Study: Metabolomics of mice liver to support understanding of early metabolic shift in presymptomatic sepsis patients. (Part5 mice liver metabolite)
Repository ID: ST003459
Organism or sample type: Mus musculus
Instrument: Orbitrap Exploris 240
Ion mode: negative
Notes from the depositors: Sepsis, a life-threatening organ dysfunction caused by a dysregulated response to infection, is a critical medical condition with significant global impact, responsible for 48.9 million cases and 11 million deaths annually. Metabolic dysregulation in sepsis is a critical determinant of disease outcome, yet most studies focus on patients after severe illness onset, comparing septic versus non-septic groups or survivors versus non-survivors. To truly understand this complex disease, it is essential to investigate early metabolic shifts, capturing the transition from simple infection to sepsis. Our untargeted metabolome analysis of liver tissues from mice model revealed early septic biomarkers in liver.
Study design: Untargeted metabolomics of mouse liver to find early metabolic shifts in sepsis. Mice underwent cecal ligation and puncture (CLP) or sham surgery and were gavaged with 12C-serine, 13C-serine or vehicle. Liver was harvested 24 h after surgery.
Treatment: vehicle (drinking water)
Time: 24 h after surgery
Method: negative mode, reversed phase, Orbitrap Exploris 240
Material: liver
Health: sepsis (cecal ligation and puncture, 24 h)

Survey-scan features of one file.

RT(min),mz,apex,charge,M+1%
9.18,567.157,4.9e4,-,-
9.18,184.856,4.9e4,-,-
9.18,198.932,4.9e4,-,-
9.18,406.121,4.1e4,-,-
9.18,654.805,4.1e4,-,-
9.18,703.132,3.6e4,-,-
9.18,114.949,3.5e4,-,-
9.18,357.922,3.5e4,-,-
9.19,489.214,1.8e5,1,35
9.19,390.872,4.4e4,-,-
9.19,221.842,3.4e4,-,-
9.20,98.939,1.6e5,-,-
9.20,200.859,7.8e4,-,-
9.20,83.931,7.5e4,-,-
9.20,127.942,6.1e4,-,-
9.20,271.228,4.2e4,-,-
9.20,86.947,4.0e4,-,-
9.20,142.929,3.8e4,-,-
9.20,477.779,3.4e4,-,-
9.20,579.810,3.2e4,-,-
9.21,204.897,3.8e4,-,-
9.21,227.902,3.7e4,-,-
9.21,305.860,3.5e4,-,-
9.22,669.749,4.4e4,-,-
9.23,402.867,5.1e4,-,-
9.23,452.923,4.9e4,-,-
9.23,519.778,4.4e4,-,-
9.23,624.707,4.3e4,-,-
9.23,744.784,4.2e4,-,-
9.23,306.908,3.5e4,-,-
9.24,102.933,8.0e4,-,-
9.24,793.690,4.1e4,-,-
9.24,342.854,4.0e4,-,-
9.24,126.874,3.4e4,-,-
9.26,480.103,1.0e5,-,-
9.26,711.992,4.9e4,-,-
9.26,447.093,4.8e4,-,-
9.26,178.904,4.4e4,-,-
9.26,657.749,3.9e4,-,-
9.26,617.768,3.7e4,-,-
9.26,455.188,3.6e4,-,-
9.27,421.079,1.8e5,1,24
9.27,709.991,1.8e5,-,-
9.27,373.204,1.3e5,-,-
9.27,418.130,1.2e5,-,-
9.27,510.133,1.0e5,-,-
9.27,520.161,9.5e4,-,-
9.27,699.962,9.3e4,-,-
9.27,431.107,7.2e4,-,-
9.27,564.061,7.2e4,-,-
9.27,402.065,6.6e4,-,-
9.27,389.177,5.7e4,-,-
9.27,490.132,5.4e4,-,-
9.27,461.178,4.6e4,-,-
9.27,325.907,3.7e4,-,-
9.27,189.940,3.6e4,-,-
9.27,679.705,3.5e4,-,-
9.28,300.920,9.1e4,-,-
9.28,83.931,6.5e4,-,-
9.28,470.074,6.5e4,-,-
9.28,434.049,5.5e4,-,-
9.28,384.874,4.9e4,-,-
9.28,476.088,4.5e4,-,-
9.28,486.118,4.3e4,-,-
9.28,187.097,3.8e4,-,-
9.28,131.944,3.5e4,-,-
9.28,468.816,3.3e4,-,-
9.29,619.289,5.3e4,-,-
9.29,557.871,4.6e4,-,-
9.29,544.819,4.0e4,-,-
9.29,541.824,3.9e4,-,-
9.29,417.849,3.9e4,-,-
9.30,102.933,8.1e4,-,-
9.30,308.864,4.9e4,-,-
9.31,250.145,8.7e4,-,-
9.31,147.942,3.6e4,-,-
9.32,462.878,8.6e4,-,-
9.32,288.936,4.5e4,-,-
9.32,616.767,3.3e4,-,-
9.33,414.851,4.5e4,-,-
9.33,398.887,3.4e4,-,-
9.33,678.797,3.3e4,-,-
9.34,507.876,3.7e4,-,-
9.34,463.890,3.7e4,-,-
9.34,530.792,3.4e4,-,-
9.35,130.984,3.9e4,-,-
9.36,557.813,3.3e4,-,-
9.36,522.776,3.2e4,-,-
9.36,233.890,3.2e4,-,-
9.38,610.810,5.5e4,-,-
9.38,149.004,3.7e4,-,-
9.39,102.933,6.9e4,-,-
9.39,141.936,3.9e4,-,-
9.39,248.922,3.3e4,-,-
9.40,515.201,4.2e4,-,-
9.40,100.953,4.1e4,-,-
9.40,186.934,3.6e4,-,-
9.41,502.224,6.5e4,-,-
9.41,378.157,5.8e4,-,-
9.41,489.827,4.5e4,-,-
9.42,482.166,1.6e5,1,32
9.42,361.166,9.3e4,-,-
9.42,573.789,3.9e4,-,-
9.42,321.872,3.4e4,-,-
9.43,492.195,1.7e5,1,28
9.43,505.172,6.2e4,-,-
9.43,675.078,6.0e4,-,-
9.43,529.146,5.2e4,-,-
9.43,617.046,4.5e4,-,-
9.43,165.844,4.3e4,-,-
9.43,564.197,3.7e4,-,-
9.43,126.905,3.5e4,-,-
9.44,461.159,1.2e5,-,-
9.44,223.901,1.2e5,-,-
9.44,410.162,9.8e4,-,-
9.44,607.090,7.9e4,-,-
9.44,102.934,7.4e4,-,-
9.44,672.780,4.0e4,-,-
9.44,554.168,3.3e4,-,-
9.45,290.890,5.2e4,-,-
9.45,790.696,3.7e4,-,-
9.45,145.925,3.4e4,-,-
9.46,471.115,1.1e5,-,-
9.46,539.102,9.5e4,-,-
9.46,494.192,5.4e4,-,-
9.46,794.085,4.4e4,-,-
9.47,238.858,4.5e4,-,-
9.47,297.925,4.4e4,-,-
9.47,187.889,3.9e4,-,-
9.47,324.846,3.4e4,-,-
9.49,182.902,4.0e4,-,-
9.49,302.874,4.0e4,-,-
9.49,611.717,3.8e4,-,-
9.49,617.767,3.7e4,-,-
9.49,483.792,3.4e4,-,-
9.49,189.940,3.4e4,-,-
9.50,200.859,1.1e5,-,-
9.50,219.951,1.1e5,-,-
9.50,384.873,4.7e4,-,-
9.50,162.934,3.5e4,-,-
9.50,233.890,3.4e4,-,-
9.50,262.858,3.3e4,-,-
9.52,288.936,3.3e4,-,-
9.53,102.934,8.2e4,-,-
9.53,274.960,3.7e4,-,-
9.54,617.358,1.8e5,1,35
9.54,365.884,3.5e4,-,-
9.55,147.939,3.7e4,-,-
9.55,216.870,3.7e4,-,-
9.55,126.874,3.6e4,-,-
9.56,147.942,3.3e4,-,-
9.56,306.908,3.2e4,-,-
9.56,102.957,3.2e4,-,-
9.57,666.060,4.9e4,-,-
9.57,263.866,4.6e4,-,-
9.57,261.881,3.7e4,-,-
9.58,661.384,8.5e4,-,-
9.58,462.878,8.0e4,-,-
9.58,89.941,3.3e4,-,-
9.58,398.887,3.2e4,-,-
9.59,335.881,3.3e4,-,-
9.61,171.947,4.6e4,-,-
9.61,131.944,3.7e4,-,-
9.61,451.808,3.5e4,-,-
9.62,624.755,5.2e4,-,-
9.62,325.907,4.3e4,-,-
9.62,474.192,4.2e4,-,-
9.62,218.868,3.9e4,-,-
9.62,472.073,3.6e4,-,-
9.63,223.901,1.2e5,-,-
9.63,705.410,7.7e4,-,-
9.63,309.857,4.9e4,-,-
9.63,176.949,3.6e4,-,-
9.63,203.074,3.4e4,-,-
9.63,690.750,3.2e4,-,-
9.64,231.871,4.3e4,-,-
9.64,426.829,3.7e4,-,-
9.64,156.895,3.2e4,-,-
9.65,102.934,7.4e4,-,-
9.65,178.904,4.2e4,-,-
9.65,407.879,3.6e4,-,-
9.65,178.961,3.5e4,-,-
9.65,146.884,3.3e4,-,-
9.66,464.880,3.5e4,-,-
9.66,477.778,3.4e4,-,-
9.66,539.826,3.2e4,-,-
9.67,318.798,4.0e4,-,-
9.67,174.951,3.6e4,-,-
9.68,466.796,4.1e4,-,-
9.68,223.951,3.4e4,-,-
9.68,550.800,3.3e4,-,-
9.69,594.839,3.5e4,-,-
9.70,362.941,5.4e4,-,-
9.70,576.862,4.0e4,-,-
9.70,417.849,3.4e4,-,-
9.72,102.934,8.6e4,-,-
9.72,598.854,4.7e4,-,-
9.72,324.908,3.4e4,-,-
9.72,184.890,3.2e4,-,-
9.73,393.894,5.4e4,-,-
